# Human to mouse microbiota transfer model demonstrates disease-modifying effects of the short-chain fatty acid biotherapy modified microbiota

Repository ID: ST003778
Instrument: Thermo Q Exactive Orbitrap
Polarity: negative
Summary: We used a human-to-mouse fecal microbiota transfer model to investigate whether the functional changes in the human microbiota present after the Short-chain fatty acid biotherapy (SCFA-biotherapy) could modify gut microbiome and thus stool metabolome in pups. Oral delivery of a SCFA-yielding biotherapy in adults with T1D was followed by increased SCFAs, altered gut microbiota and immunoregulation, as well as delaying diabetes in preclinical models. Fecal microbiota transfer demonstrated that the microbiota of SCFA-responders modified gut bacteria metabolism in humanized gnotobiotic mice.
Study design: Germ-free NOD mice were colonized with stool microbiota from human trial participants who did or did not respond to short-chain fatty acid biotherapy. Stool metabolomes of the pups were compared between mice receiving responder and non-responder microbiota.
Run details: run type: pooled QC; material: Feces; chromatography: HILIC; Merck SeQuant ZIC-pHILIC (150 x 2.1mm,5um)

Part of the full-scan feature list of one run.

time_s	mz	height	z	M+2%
460	452.2790	2.8e6	1	-
460	227.1398	2.7e6	1	-
460	236.6140	2.6e6	-	-
460	121.0405	2.5e6	-	-
460	805.3839	2.4e6	1	25
460	407.2792	2.3e6	1	-
460	366.2139	2.1e6	1	-
460	498.2563	1.9e6	1	-
460	391.2080	1.8e6	1	-
460	286.1403	1.8e6	-	-
460	371.0587	1.7e6	1	-
460	440.2504	1.6e6	1	-
460	599.3191	1.6e6	1	-
460	522.2827	1.5e6	1	-
460	313.1188	1.5e6	-	-
460	634.3198	1.5e6	1	19
460	137.0480	1.5e6	-	-
460	454.2306	1.5e6	1	-
460	375.0300	1.4e6	1	-
460	133.0868	1.4e6	-	-
460	101.0606	1.3e6	-	-
460	187.1085	1.3e6	-	-
460	208.0612	1.3e6	-	-
460	525.2345	1.2e6	-	-
460	176.0205	1.2e6	2	-
460	409.2378	1.2e6	1	-
460	296.0816	1.2e6	-	-
460	272.1613	1.1e6	-	-
460	221.0928	1.1e6	-	-
460	298.1896	1.1e6	2	-
460	435.2506	1.0e6	-	-
460	535.2873	9.8e5	-	-
460	186.1132	9.4e5	1	-
460	227.1031	9.3e5	-	-
460	1031.5502	9.2e5	1	19
460	231.1343	8.9e5	-	-
460	210.0768	8.4e5	-	-
460	136.0401	8.2e5	-	-
460	158.0820	8.1e5	-	-
460	242.0667	7.9e5	-	-
460	408.2262	7.8e5	-	-
460	316.6560	7.6e5	2	-
460	437.2661	7.4e5	1	-
460	524.3008	7.3e5	-	-
460	226.1082	7.3e5	-	-
460	597.3845	7.1e5	1	-
460	229.1553	6.9e5	-	-
460	660.2774	6.7e5	-	-
460	233.1027	6.6e5	-	-
460	468.2458	6.5e5	-	-
460	428.1815	6.3e5	-	-
460	215.1396	5.8e5	-	-
460	238.0717	5.8e5	-	-
460	544.2646	5.7e5	-	-
460	187.0609	5.7e5	-	-
460	550.2486	5.5e5	1	-
460	464.3009	5.5e5	1	-
460	317.1135	5.4e5	-	-
460	251.1031	5.2e5	-	-
460	394.2086	4.7e5	-	-
460	144.0452	4.7e5	-	-
460	597.3051	4.5e5	-	-
460	170.0821	4.5e5	-	-
460	318.1449	4.4e5	-	-
460	129.0555	4.3e5	-	-
460	235.1086	4.3e5	-	-
460	95.0248	4.3e5	-	-
460	135.0447	4.2e5	-	-
460	143.0208	4.1e5	-	-
461	138.0558	2.0e7	1	-
461	713.4724	1.8e6	1	41
461	417.1984	1.2e6	1	-
461	295.1407	1.1e6	-	-
461	297.0659	6.8e5	-	-
461	470.2240	4.6e5	-	-
461	87.0449	4.2e5	-	-
462	254.6974	4.3e5	-	-
483	267.1459	5.9e5	1	-
485	308.1248	2.7e6	1	-
486	133.9915	4.7e5	-	-
487	168.0663	5.5e5	1	-
490	675.3885	5.4e5	1	14
492	613.3880	1.7e6	1	12
495	217.1190	8.8e5	-	-
525	87.0086	1.9e6	1	-
527	249.0547	5.6e5	1	-
532	220.1009	6.1e6	1	5
538	341.1461	4.3e5	1	-
544	206.9496	6.8e5	-	-
546	130.0508	4.3e5	-	-
570	140.9779	4.8e5	-	-
571	188.9390	1.1e6	-	-
572	228.9315	1.2e6	1	-
572	400.8672	8.6e5	1	-
573	162.9598	6.8e5	-	-
573	294.9031	6.8e5	-	-
574	334.8957	7.9e5	-	-
577	184.9677	9.7e5	-	-
585	90.9712	4.4e5	-	-
588	217.0826	5.9e5	1	-
589	90.0275	7.9e5	-	-
592	741.4945	5.0e5	-	-
593	415.1827	7.4e6	1	4
593	122.9674	8.8e5	-	-
593	166.9571	5.5e5	-	-
594	164.0715	6.4e6	1	1
596	713.4726	5.0e5	-	-
597	365.0368	7.1e5	-	-
598	371.2180	1.2e6	1	-
598	89.0185	5.1e5	-	-
600	89.0242	5.3e7	1	1
600	187.0416	1.9e6	1	-
601	915.5942	1.2e6	-	-
601	322.0685	6.0e5	-	-
601	186.0452	5.6e5	1	31
602	237.0508	6.6e5	-	-
602	89.0299	5.1e5	-	-
602	653.2812	5.0e5	1	-
604	916.5954	6.0e5	1	-
605	94.9804	2.2e6	-	-
609	609.3159	4.2e5	-	-
610	689.4267	3.7e6	-	-
610	94.9804	2.3e6	-	-
610	157.0129	6.3e5	-	-
611	135.0310	5.1e6	1	-
613	89.0242	1.2e7	-	-
614	237.0442	1.4e6	-	-
614	373.1296	5.5e5	-	-
615	247.0929	9.5e5	-	-
615	438.2352	5.3e5	-	-
615	237.1439	4.6e5	-	-
617	485.1910	9.5e5	-	-
619	257.0576	8.0e5	-	-
620	93.9726	5.4e5	-	-
622	94.9804	2.3e6	-	-
627	128.0351	8.3e6	1	-
627	91.0398	5.6e5	-	-
627	241.0908	4.2e5	-	-
628	237.0381	6.1e5	-	-
629	277.0703	9.0e5	-	-
629	277.0841	8.3e5	-	-
630	237.1110	3.7e6	-	-
630	131.0904	1.2e6	-	-
631	513.1398	6.6e5	-	-
631	92.0655	4.5e5	-	-
632	237.1379	3.3e6	-	-
632	93.9727	1.1e6	-	-
632	953.3831	1.1e6	-	-
633	130.0871	1.8e7	-	-
634	299.0914	2.7e7	1	-
634	237.0661	9.1e6	-	-
634	713.2877	9.1e6	-	-
634	951.3867	3.7e6	-	-
635	475.1891	1.0e8	1	11
635	497.1712	1.5e7	1	14
635	735.2693	3.8e6	1	23
635	275.0475	5.3e5	-	-
635	237.0909	1.1e9	1	4
635	715.2857	2.0e6	1	-
635	1189.4804	1.4e6	1	40
635	973.3650	7.4e5	-	-
636	714.2913	3.0e6	-	-
636	952.3899	1.7e6	-	-
636	301.0865	1.3e6	-	-
636	136.0070	8.2e5	-	-
636	757.2498	6.4e5	-	-
637	448.1785	6.8e5	-	-
637	691.4290	6.0e5	-	-
638	237.0510	4.9e6	-	-
640	259.0729	2.2e7	1	5
640	303.0623	1.6e6	-	-
640	293.0482	1.1e6	-	-
640	519.1527	1.0e6	-	-
641	257.0577	8.2e5	-	-
641	114.9361	4.2e5	-	-
642	283.2642	4.2e5	-	-
644	690.4297	1.6e6	-	-
644	299.0659	1.4e6	-	-
644	343.0553	7.1e5	-	-
645	155.0096	3.5e6	1	-
645	166.0541	2.3e6	-	-
645	111.0198	1.4e6	-	-
645	916.5969	7.1e5	-	-
647	259.1292	1.4e6	1	-
648	915.5944	1.1e6	-	-
648	322.0684	6.6e5	-	-
649	365.0369	7.7e5	-	-
651	713.4729	4.3e5	1	46
652	740.4927	8.3e5	1	9
652	267.0737	6.7e5	1	-
655	514.3239	2.7e6	1	-
655	489.3024	4.4e5	-	-
658	146.0457	8.4e6	1	1
658	487.3050	1.2e6	1	-
661	144.0301	6.0e5	-	-
661	513.3284	5.0e5	-	-
662	382.1727	1.2e6	1	4
663	130.0872	1.1e7	1	-
682	148.0437	1.4e6	1	5
682	437.1672	5.3e5	-	-
